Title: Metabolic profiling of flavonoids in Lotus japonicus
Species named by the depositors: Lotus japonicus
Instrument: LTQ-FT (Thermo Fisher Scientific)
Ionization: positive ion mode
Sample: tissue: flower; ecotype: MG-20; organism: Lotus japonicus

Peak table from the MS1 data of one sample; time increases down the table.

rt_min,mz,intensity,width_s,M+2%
15.91,609.2684,4.0e4,103,-
15.98,398.6245,1.9e4,13,-
15.98,405.2081,1.4e4,270,-
15.98,305.1423,1.2e4,30,-
15.98,818.4123,9.2e3,14,-
15.98,281.1698,4.8e3,83,-
16.04,286.0684,3.8e4,19,-
16.04,538.1275,2.4e4,23,-
16.04,817.3655,2.0e4,20,-
16.04,304.6436,1.9e4,13,-
16.04,512.2452,1.2e4,19,-
16.04,454.1300,7.2e3,22,-
16.04,305.1395,6.1e3,108,-
16.04,207.1591,6.0e3,60,-
16.04,280.9193,5.6e3,84,-
16.04,1101.6295,5.4e3,48,-
16.04,203.0945,4.3e3,103,-
16.09,374.5613,1.3e4,107,-
16.09,766.2818,1.1e4,23,-
16.09,495.2106,5.8e3,26,-
16.13,286.0689,4.1e4,13,-
16.13,506.2034,3.2e4,26,-
16.13,304.6408,2.9e4,87,-
16.13,257.0961,1.6e4,19,-
16.13,257.3471,8.8e3,22,-
16.13,480.1297,7.1e3,26,-
16.13,318.8737,6.7e3,18,-
16.13,517.1914,4.4e3,19,-
16.17,398.6255,2.3e4,18,-
16.17,286.1280,1.4e4,15,-
16.17,269.0892,1.3e4,15,-
16.17,257.0946,1.0e4,20,-
16.17,405.2111,8.6e3,22,-
16.17,375.2268,4.0e3,49,-
16.17,562.3586,3.8e3,13,-
16.21,514.1833,2.9e4,18,-
16.21,548.1303,1.6e4,26,-
16.21,257.0973,1.6e4,22,-
16.21,311.1215,1.3e4,23,-
16.21,405.4591,1.1e4,88,-
16.21,562.8348,9.3e3,32,-
16.21,231.1333,7.0e3,16,-
16.21,570.3169,5.3e3,52,-
16.21,563.3452,5.1e3,55,-
16.25,529.1973,1.5e4,13,-
16.25,1125.6089,4.4e3,107,-
16.25,1123.7851,4.3e3,27,-
16.30,253.1158,4.0e4,18,-
16.30,269.0900,2.9e4,18,-
16.30,286.1286,2.6e4,12,-
16.30,839.4075,2.1e4,22,-
16.30,579.1714,1.0e4,28,-
16.34,374.8961,9.7e3,183,-
16.39,235.1804,1.8e4,29,-
16.39,231.1340,1.7e4,16,-
16.39,241.6216,6.5e3,13,-
16.45,1119.6831,7.8e3,42,-
16.45,287.1620,7.6e3,79,-
16.45,1141.6123,5.4e3,33,-
16.52,559.8621,5.7e3,80,-
16.52,1146.7085,3.9e3,74,-
16.52,379.8898,3.3e3,59,-
16.59,405.4590,9.5e3,34,-
16.59,561.8586,4.5e3,173,-
16.65,271.1879,2.7e4,36,-
16.65,796.2725,1.8e4,24,-
16.65,294.2638,1.4e4,46,-
16.65,801.2284,1.2e4,29,-
16.65,360.1768,9.7e3,24,-
16.65,1110.6668,7.9e3,118,-
16.65,551.3436,7.4e3,28,-
16.72,581.2129,1.6e4,24,-
16.72,235.1804,1.4e4,20,-
16.72,267.2355,4.5e3,28,-
16.79,540.6127,1.0e4,43,-
16.79,224.1856,7.6e3,79,-
16.79,207.1590,5.8e3,47,-
16.79,1120.6875,4.2e3,63,-
16.79,1139.5753,3.8e3,72,-
16.85,374.8921,9.7e3,203,-
16.85,1126.6434,5.5e3,91,-
16.85,252.2167,5.3e3,28,-
16.85,223.4699,5.1e3,27,-
16.91,559.3625,8.9e3,201,-
16.91,1123.7407,6.4e3,47,-
16.91,367.2348,5.2e3,182,-
17.04,1103.6616,9.5e3,166,-
17.04,460.1219,6.8e3,43,-
17.04,224.1856,6.4e3,43,-
17.04,270.1406,4.1e3,58,-
17.11,1118.6811,1.3e4,94,-
17.11,821.4061,8.9e3,80,-
17.17,266.2326,3.1e4,107,-
17.17,294.2638,1.8e4,23,-
17.17,559.3537,5.9e3,75,-
17.17,1102.6299,4.9e3,23,-
17.17,280.9220,4.7e3,101,-
17.24,235.1804,2.0e4,27,-
17.24,1147.7578,1.9e4,88,-
17.24,570.8292,9.2e3,80,-
17.24,391.2847,8.6e3,49,-
17.24,367.2377,4.5e3,86,-
17.30,551.8550,1.1e4,81,-
17.30,380.0277,4.8e3,84,-
17.30,367.5638,2.8e3,42,-
17.37,405.4630,6.1e3,39,-
17.37,207.1591,5.6e3,45,-
17.43,266.2326,3.2e4,31,-
17.43,304.6432,1.1e4,27,-
17.43,280.9192,7.3e3,127,-
17.50,271.1881,2.6e4,35,-
17.50,294.2640,1.8e4,27,-
17.50,378.0303,1.7e4,54,-
17.50,235.1805,1.6e4,32,-
17.50,821.9073,7.0e3,67,-
17.50,381.0358,6.0e3,70,-
17.50,375.2312,4.1e3,46,-
17.56,439.1925,1.1e4,31,-
17.56,559.8649,8.1e3,50,-
17.63,1146.7553,2.0e4,91,-
17.63,289.0914,1.7e4,18,-
17.69,545.2321,2.3e4,18,-
17.69,281.1700,4.5e3,59,-
17.75,572.1954,9.2e3,16,-
17.75,609.2592,5.1e3,36,-
17.82,289.0920,1.7e4,26,-
17.82,327.0473,1.2e4,13,-
17.82,305.1388,3.5e3,14,-
17.86,311.0739,3.9e4,26,-
17.86,599.1588,2.3e4,20,-
17.86,454.1709,1.9e4,14,-
17.86,630.2009,1.3e4,25,-
17.86,367.5688,3.6e3,28,-
17.90,425.1854,3.1e4,11,-
17.90,633.8911,6.6e3,31,-
17.96,298.0688,2.4e4,14,-
17.96,628.2181,2.2e4,14,-
17.96,212.5958,2.0e4,17,-
17.96,685.2817,2.0e4,14,-
17.96,508.2027,1.7e4,31,-
17.96,212.5967,1.5e4,20,-
17.96,714.2353,1.5e4,14,-
17.96,207.1427,1.4e4,28,-
17.96,242.6071,1.4e4,25,-
17.96,207.1115,1.1e4,22,-
17.96,556.3638,1.0e4,29,-
17.96,342.1117,9.2e3,26,-
17.96,413.1924,9.0e3,14,-
17.96,469.1558,6.8e3,14,-
17.96,270.1416,4.3e3,52,-
18.01,541.2007,3.7e4,14,-
18.01,575.2450,1.5e4,20,-
18.01,552.1432,1.2e4,24,-
18.01,415.2827,9.2e3,34,-
18.01,242.6053,6.7e3,28,-
18.05,490.1923,1.6e4,17,-
18.05,207.1437,1.0e4,17,-
18.05,358.0853,9.9e3,31,-
18.05,203.0950,5.1e3,155,-
18.10,661.2431,2.3e4,32,-
18.10,1142.6591,1.8e4,43,-
18.10,331.1653,1.0e4,20,-
18.10,367.2342,4.3e3,26,-
18.15,235.1804,1.2e4,26,-
18.15,203.0952,7.5e3,84,-
18.15,1266.7206,7.3e3,29,-
18.15,821.4061,7.3e3,23,-
18.15,534.1912,7.0e3,11,-
18.15,367.2379,4.1e3,33,-
18.19,1139.6111,2.4e4,28,-
18.19,569.8188,9.7e3,39,-
18.19,818.4125,8.9e3,41,-
18.19,928.4085,8.7e3,14,-
18.24,1310.4401,1.5e4,12,-
18.24,1087.6811,5.7e3,23,-
18.29,293.6229,1.8e4,20,-
18.29,488.1668,1.4e4,17,-
18.34,589.2600,1.6e4,20,-
18.34,284.1101,1.6e4,20,-
18.34,1146.7530,1.1e4,26,-
18.34,293.6203,9.4e3,17,-
18.34,300.0845,6.4e3,22,-
18.34,213.6039,6.2e3,14,-
18.34,367.5646,3.8e3,26,-
18.39,266.2325,2.6e4,23,-
18.39,213.6022,4.9e3,14,-
18.43,212.5957,2.7e4,13,-
18.43,284.1106,2.4e4,14,-
18.43,543.2163,1.9e4,20,-
18.43,235.1805,1.8e4,14,-
18.43,377.0416,1.6e4,65,-
18.43,374.5637,1.3e4,79,-
18.43,1147.7570,1.2e4,26,-
18.43,554.2199,9.8e3,13,-
18.43,391.2844,9.1e3,54,-
18.43,749.2971,7.6e3,17,-
18.43,222.0743,6.2e3,11,-
18.48,539.2006,3.0e4,17,-
18.48,283.0976,2.5e4,10,-
18.48,619.2190,2.2e4,17,-
